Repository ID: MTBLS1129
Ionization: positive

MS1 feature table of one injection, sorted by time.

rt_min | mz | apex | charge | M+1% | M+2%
2.87 | 388.703 | 5.9e3 | 2 | 68 | -
2.87 | 632.987 | 5.9e3 | 3 | 105 | -
2.87 | 754.038 | 5.6e3 | 3 | 118 | -
2.87 | 388.948 | 5.6e3 | - | - | -
2.87 | 487.893 | 5.5e3 | - | - | -
2.87 | 120.080 | 5.0e3 | - | - | -
2.87 | 826.348 | 5.0e3 | 2 | 90 | -
2.87 | 623.325 | 4.4e3 | - | - | -
2.87 | 751.903 | 4.1e3 | 2 | 85 | -
2.88 | 520.805 | 2.9e4 | 2 | 58 | -
2.88 | 393.809 | 2.6e4 | - | - | -
2.88 | 322.355 | 1.8e4 | - | - | -
2.88 | 549.231 | 1.5e4 | 3 | 93 | -
2.88 | 412.174 | 1.4e4 | 2 | 46 | -
2.88 | 823.338 | 1.3e4 | 2 | 79 | -
2.88 | 398.693 | 1.2e4 | - | - | -
2.88 | 412.430 | 1.0e4 | - | - | -
2.88 | 499.597 | 6.8e3 | 3 | 91 | -
2.88 | 623.067 | 6.4e3 | - | - | -
2.88 | 532.256 | 6.3e3 | - | - | -
2.88 | 406.683 | 6.0e3 | - | - | -
2.88 | 671.936 | 5.7e3 | - | - | -
2.88 | 672.146 | 5.2e3 | - | - | -
2.88 | 622.812 | 4.9e3 | - | - | -
2.88 | 434.756 | 4.8e3 | - | - | -
2.88 | 408.683 | 4.5e3 | - | - | -
2.88 | 366.174 | 4.5e3 | - | - | -
2.88 | 671.544 | 4.2e3 | - | - | -
2.89 | 575.279 | 1.8e4 | 3 | 80 | -
2.89 | 452.278 | 1.3e4 | - | - | -
2.89 | 523.268 | 1.0e4 | 2 | 60 | -
2.89 | 671.745 | 6.4e3 | - | - | -
2.89 | 724.386 | 6.0e3 | - | - | -
2.89 | 843.429 | 1.7e4 | 2 | 85 | -
2.89 | 416.248 | 8.7e3 | 2 | 47 | -
2.89 | 769.884 | 7.2e3 | - | - | -
2.89 | 577.550 | 6.8e3 | - | - | -
2.89 | 844.422 | 6.3e3 | - | - | -
2.89 | 569.951 | 6.0e3 | 3 | 82 | -
2.89 | 441.198 | 5.1e3 | - | - | -
2.89 | 441.449 | 4.6e3 | - | - | -
2.89 | 577.301 | 4.1e3 | - | - | -
2.90 | 513.597 | 1.2e4 | 3 | 91 | -
2.90 | 681.375 | 5.3e3 | 2 | 83 | -
2.90 | 502.513 | 4.2e3 | - | - | -
2.90 | 705.838 | 9.6e3 | 1 | 43 | -
2.90 | 770.395 | 6.7e3 | - | - | -
2.90 | 572.293 | 4.2e3 | - | - | -
2.91 | 445.260 | 1.4e4 | - | - | -
2.91 | 553.328 | 1.4e4 | 2 | 62 | -
2.91 | 445.010 | 1.3e4 | 2 | 61 | -
2.91 | 407.460 | 5.8e3 | - | - | -
2.91 | 467.241 | 5.6e3 | - | - | -
2.91 | 218.148 | 5.2e3 | - | - | -
2.91 | 438.586 | 5.0e3 | - | - | -
2.91 | 525.288 | 2.4e4 | - | - | -
2.91 | 583.799 | 2.4e4 | 2 | 36 | -
2.91 | 423.257 | 2.2e4 | 2 | 45 | -
2.91 | 583.545 | 1.8e4 | 2 | 85 | -
2.91 | 584.043 | 1.3e4 | - | - | -
2.91 | 777.719 | 6.9e3 | 3 | 127 | -
2.91 | 232.930 | 6.6e3 | - | - | -
2.91 | 503.303 | 5.1e3 | - | - | -
2.91 | 295.160 | 5.0e3 | - | - | -
2.91 | 185.023 | 4.3e3 | - | - | -
2.92 | 494.274 | 8.4e3 | 2 | 64 | -
2.92 | 239.966 | 7.7e3 | - | - | -
2.92 | 329.855 | 7.7e3 | - | - | -
2.92 | 218.974 | 4.6e3 | - | - | -
2.92 | 572.817 | 1.3e4 | 2 | 65 | -
2.92 | 331.649 | 9.1e3 | - | - | -
2.92 | 408.741 | 6.0e3 | - | - | -
2.92 | 750.867 | 5.1e3 | - | - | -
2.92 | 612.511 | 4.9e3 | - | - | -
2.93 | 532.623 | 2.6e4 | 3 | 121 | -
2.93 | 627.677 | 1.8e4 | 3 | 111 | -
2.93 | 471.760 | 9.4e3 | - | - | -
2.93 | 394.860 | 7.2e3 | 3 | 47 | -
2.93 | 480.745 | 6.5e3 | - | - | -
2.93 | 640.331 | 4.4e3 | 1 | 34 | -
2.93 | 564.319 | 2.7e4 | 2 | 50 | -
2.93 | 487.386 | 1.4e4 | - | - | -
2.93 | 813.379 | 1.3e4 | 2 | 78 | -
2.93 | 480.495 | 7.3e3 | 2 | 42 | -
2.93 | 555.241 | 5.1e3 | 3 | 90 | -
2.93 | 798.430 | 4.7e3 | 2 | 90 | -
2.93 | 667.352 | 4.2e3 | - | - | -
2.93 | 389.534 | 4.2e3 | - | - | -
2.94 | 528.788 | 1.9e4 | 1 | 21 | -
2.94 | 633.305 | 6.3e3 | - | - | -
2.94 | 541.284 | 5.4e3 | - | - | -
2.94 | 218.151 | 5.3e3 | - | - | -
2.94 | 632.963 | 5.1e3 | - | - | -
2.94 | 604.329 | 4.8e3 | - | - | -
2.94 | 515.955 | 4.4e3 | - | - | -
2.94 | 412.887 | 1.7e4 | 3 | 65 | -
2.94 | 621.833 | 1.4e4 | 2 | 71 | -
2.94 | 629.821 | 6.8e3 | 2 | 73 | -
2.94 | 343.538 | 6.7e3 | 3 | 58 | -
2.94 | 605.358 | 5.9e3 | - | - | -
2.95 | 441.270 | 2.0e4 | - | - | -
2.95 | 672.311 | 1.8e4 | - | - | -
2.95 | 618.824 | 1.3e4 | 2 | 71 | -
2.95 | 433.967 | 1.1e4 | 2 | 61 | -
2.95 | 345.898 | 9.9e3 | - | - | -
2.95 | 661.318 | 8.5e3 | 2 | 69 | -
2.95 | 672.810 | 7.3e3 | - | - | -
2.95 | 578.287 | 5.7e3 | 1 | 45 | -
2.95 | 690.784 | 4.5e3 | - | - | -
2.95 | 309.918 | 4.4e3 | - | - | -
2.95 | 535.713 | 1.2e4 | 2 | 57 | -
2.95 | 460.860 | 1.1e4 | 3 | 78 | -
2.95 | 357.476 | 9.9e3 | 3 | 58 | -
2.95 | 434.217 | 9.1e3 | - | - | -
2.95 | 346.149 | 6.6e3 | - | - | -
2.95 | 527.725 | 5.5e3 | - | - | -
2.95 | 598.779 | 4.7e3 | - | - | -
2.95 | 126.993 | 4.5e3 | - | - | -
2.95 | 442.535 | 4.4e3 | 3 | 75 | -
2.95 | 571.336 | 4.1e3 | - | - | -
2.96 | 516.737 | 1.4e4 | 2 | 50 | -
2.96 | 499.892 | 4.6e3 | 3 | 71 | -
2.96 | 147.035 | 4.1e3 | - | - | -
2.96 | 434.224 | 8.9e3 | - | - | -
2.96 | 588.344 | 4.9e3 | - | - | -
2.96 | 487.350 | 4.4e3 | - | - | -
2.97 | 480.267 | 4.1e3 | - | - | -
2.97 | 564.358 | 2.8e4 | 1 | 22 | -
2.97 | 112.978 | 1.4e4 | - | - | -
2.97 | 606.844 | 6.3e3 | 2 | 60 | -
2.98 | 522.202 | 1.5e4 | 2 | 43 | -
2.98 | 569.310 | 1.5e4 | - | - | -
2.98 | 381.847 | 1.1e4 | 3 | 67 | -
2.98 | 705.844 | 1.0e4 | 2 | 60 | -
2.98 | 884.514 | 9.1e3 | - | - | -
2.98 | 442.761 | 8.0e3 | 2 | 52 | -
2.98 | 348.473 | 6.4e3 | 3 | 54 | -
2.98 | 621.976 | 6.1e3 | - | - | -
2.98 | 514.222 | 5.6e3 | - | - | -
2.98 | 461.739 | 5.0e3 | - | - | -
2.98 | 906.493 | 4.7e3 | - | - | -
2.98 | 621.652 | 4.7e3 | - | - | -
2.98 | 622.322 | 4.4e3 | - | - | -
2.98 | 503.736 | 4.2e3 | 2 | 59 | -
2.98 | 498.021 | 2.2e4 | - | - | -
2.98 | 497.772 | 2.1e4 | 2 | 64 | -
2.98 | 441.295 | 1.7e4 | 2 | 53 | -
2.98 | 468.718 | 1.1e4 | - | - | -
2.98 | 468.967 | 1.1e4 | - | - | -
2.98 | 475.270 | 1.1e4 | - | - | -
2.98 | 663.358 | 8.9e3 | 3 | 93 | -
2.98 | 498.522 | 6.1e3 | - | - | -
2.98 | 375.177 | 4.9e3 | - | - | -
2.99 | 459.983 | 2.0e4 | - | - | -
2.99 | 612.637 | 1.9e4 | - | - | -
2.99 | 405.527 | 1.0e4 | 3 | 67 | -
2.99 | 612.972 | 8.2e3 | - | - | -
2.99 | 624.620 | 6.8e3 | 3 | 91 | -
2.99 | 917.445 | 5.4e3 | 2 | 103 | -
3.00 | 664.663 | 1.5e4 | 3 | 108 | -
3.00 | 436.754 | 5.1e3 | - | - | -
3.00 | 437.257 | 7.2e3 | - | - | -
3.00 | 177.952 | 5.7e3 | - | - | -
3.00 | 674.358 | 5.1e3 | - | - | -
3.00 | 436.913 | 5.0e3 | - | - | -
3.00 | 342.238 | 4.6e3 | - | - | -
3.00 | 680.359 | 4.4e3 | 2 | 47 | -
3.00 | 508.492 | 4.1e3 | - | - | -
3.01 | 524.784 | 2.1e4 | 2 | 55 | -
3.01 | 432.475 | 1.1e4 | - | - | -
3.01 | 432.724 | 5.4e3 | - | - | -
3.01 | 576.298 | 5.1e3 | - | - | -
3.01 | 524.259 | 5.0e3 | - | - | -
3.01 | 539.957 | 8.2e3 | 3 | 85 | -
3.01 | 711.961 | 7.8e3 | - | - | -
3.01 | 711.766 | 6.6e3 | - | - | -
3.02 | 316.050 | 2.0e4 | - | - | -
3.02 | 198.939 | 1.9e4 | - | - | -
3.02 | 188.916 | 1.4e4 | - | - | -
3.02 | 273.954 | 1.3e4 | - | - | -
3.02 | 231.907 | 1.2e4 | - | - | -
3.02 | 120.080 | 9.6e3 | - | - | -
3.02 | 229.141 | 4.4e3 | - | - | -
3.02 | 272.933 | 8.5e3 | - | - | -
3.02 | 765.880 | 6.0e3 | - | - | -
3.02 | 185.021 | 4.6e3 | - | - | -
3.02 | 176.554 | 4.5e3 | - | - | -
3.02 | 712.169 | 4.3e3 | - | - | -
3.03 | 257.975 | 4.9e3 | - | - | -
3.03 | 456.678 | 4.6e3 | - | - | -
3.03 | 473.277 | 4.5e3 | - | - | -
3.03 | 613.336 | 9.6e3 | - | - | -
3.03 | 425.955 | 7.0e3 | - | - | -
3.03 | 472.768 | 6.9e3 | - | - | -
3.03 | 860.874 | 4.3e3 | - | - | -
3.03 | 523.294 | 4.2e3 | - | - | -
3.04 | 547.947 | 2.0e4 | 3 | 96 | -
3.04 | 608.383 | 1.7e4 | - | - | -
3.04 | 849.390 | 1.4e4 | 2 | 93 | -
3.04 | 579.251 | 1.3e4 | 3 | 86 | -
